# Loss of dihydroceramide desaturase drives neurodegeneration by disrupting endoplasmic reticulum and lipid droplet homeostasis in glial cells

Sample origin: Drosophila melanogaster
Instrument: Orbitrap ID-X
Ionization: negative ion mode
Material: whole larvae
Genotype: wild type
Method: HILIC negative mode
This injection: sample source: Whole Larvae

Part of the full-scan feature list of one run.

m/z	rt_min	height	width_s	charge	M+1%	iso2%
432.873	12.30	2.5e4	8	-	-	-
644.747	12.30	2.3e4	7	-	-	-
383.856	12.30	2.0e4	6	1	25	-
578.773	12.30	1.9e4	7	-	-	-
750.710	12.30	1.2e4	2	-	-	-
872.650	12.30	1.2e4	4	-	-	-
538.782	12.31	3.2e4	7	-	-	-
288.896	12.31	2.9e4	9	-	-	-
644.742	12.31	1.9e4	8	-	-	-
269.901	12.31	1.8e4	9	-	-	-
125.981	12.31	1.6e4	13	-	-	-
203.929	12.31	1.6e4	9	-	-	-
309.893	12.31	1.5e4	8	-	-	-
245.909	12.31	1.4e4	9	-	-	-
326.908	12.32	7.2e4	10	-	-	-
206.911	12.32	5.4e4	12	-	-	-
246.904	12.32	4.7e4	9	-	-	-
424.828	12.32	3.8e4	9	-	-	-
141.021	12.32	2.5e4	10	-	-	-
173.488	12.32	1.8e4	10	-	-	-
91.022	12.33	1.1e5	4	-	-	-
514.819	12.33	1.3e4	7	-	-	-
220.945	12.34	1.2e5	11	-	-	-
286.916	12.34	1.0e5	10	1	4	-
114.980	12.34	5.2e4	5	-	-	-
472.808	12.34	5.0e4	7	-	-	-
371.846	12.34	2.2e4	6	-	-	-
312.876	12.34	2.0e4	10	-	-	-
578.774	12.34	1.6e4	5	-	-	-
660.719	12.34	1.6e4	5	-	-	-
366.843	12.35	1.8e5	7	1	3	11
432.816	12.35	1.4e5	8	1	8	12
173.489	12.35	1.5e4	3	-	-	-
594.746	12.35	1.5e4	7	-	-	-
532.774	12.35	1.5e4	8	-	-	-
379.833	12.35	1.3e4	6	-	-	-
440.803	12.36	2.0e4	9	-	-	-
300.872	12.36	1.3e4	8	-	-	-
448.790	12.36	8.8e4	8	1	8	19
184.929	12.36	5.1e4	15	-	-	-
342.882	12.36	4.7e4	10	-	-	-
488.782	12.36	3.5e4	5	-	-	-
554.754	12.36	3.2e4	6	-	-	-
570.727	12.36	2.2e4	6	-	-	-
448.847	12.36	2.1e4	8	-	-	-
384.816	12.36	1.9e4	8	-	-	-
464.821	12.36	1.4e4	6	-	-	-
166.936	12.36	1.2e4	14	-	-	-
548.748	12.36	1.2e4	10	-	-	-
676.694	12.37	1.2e4	3	-	-	-
504.758	12.38	1.5e4	8	-	-	-
180.952	12.39	1.7e5	3	-	-	-
118.958	12.39	8.0e4	3	-	-	-
140.940	12.39	2.6e4	14	-	-	-
504.756	12.39	1.9e4	6	-	-	-
570.729	12.39	1.8e4	5	-	-	-
163.937	12.39	1.8e4	14	-	-	-
538.782	12.39	1.7e4	2	-	-	-
179.968	12.39	1.2e4	14	-	-	-
382.817	12.40	1.0e5	8	-	-	-
128.035	12.40	8.3e4	7	-	-	-
302.890	12.40	7.5e4	10	-	-	-
304.869	12.40	3.1e4	11	-	-	-
358.856	12.40	2.9e4	10	-	-	-
274.887	12.40	1.4e4	16	-	-	-
282.888	12.40	1.4e4	11	-	-	-
466.761	12.40	1.3e4	8	-	-	-
285.875	12.40	1.3e4	8	-	-	-
91.022	12.40	1.1e5	4	-	-	-
88.041	12.40	7.1e4	4	-	-	-
95.986	12.40	5.8e4	10	-	-	-
89.024	12.40	4.4e4	3	-	-	-
342.825	12.42	1.8e5	11	1	3	-
158.970	12.42	5.7e4	17	-	-	-
196.906	12.42	1.6e4	12	-	-	-
464.822	12.42	1.2e4	3	-	-	-
236.919	12.43	2.7e4	12	-	-	-
466.763	12.43	1.2e4	7	-	-	-
180.952	12.44	1.5e5	9	-	-	-
194.908	12.44	1.2e5	12	-	-	-
114.980	12.44	7.2e4	2	-	-	-
99.020	12.44	5.5e4	3	-	-	-
398.792	12.44	5.3e4	10	-	-	-
464.764	12.44	4.5e4	9	-	-	-
320.843	12.44	3.1e4	10	-	-	-
318.864	12.44	3.0e4	10	-	-	-
480.739	12.44	1.7e4	9	-	-	-
360.797	12.44	1.6e4	13	-	-	-
586.704	12.44	1.6e4	6	-	-	-
424.829	12.44	1.4e4	5	-	-	-
260.906	12.44	1.3e4	14	-	-	-
118.964	12.44	1.3e4	13	-	-	-
118.958	12.45	9.8e4	10	-	-	-
83.025	12.45	4.0e4	4	-	-	-
344.823	12.45	3.2e4	11	-	-	-
400.790	12.45	1.4e4	12	-	-	-
74.968	12.45	1.2e4	14	-	-	-
480.737	12.46	2.3e4	9	-	-	-
196.926	12.47	3.6e4	14	-	-	-
141.021	12.47	2.5e4	3	-	-	-
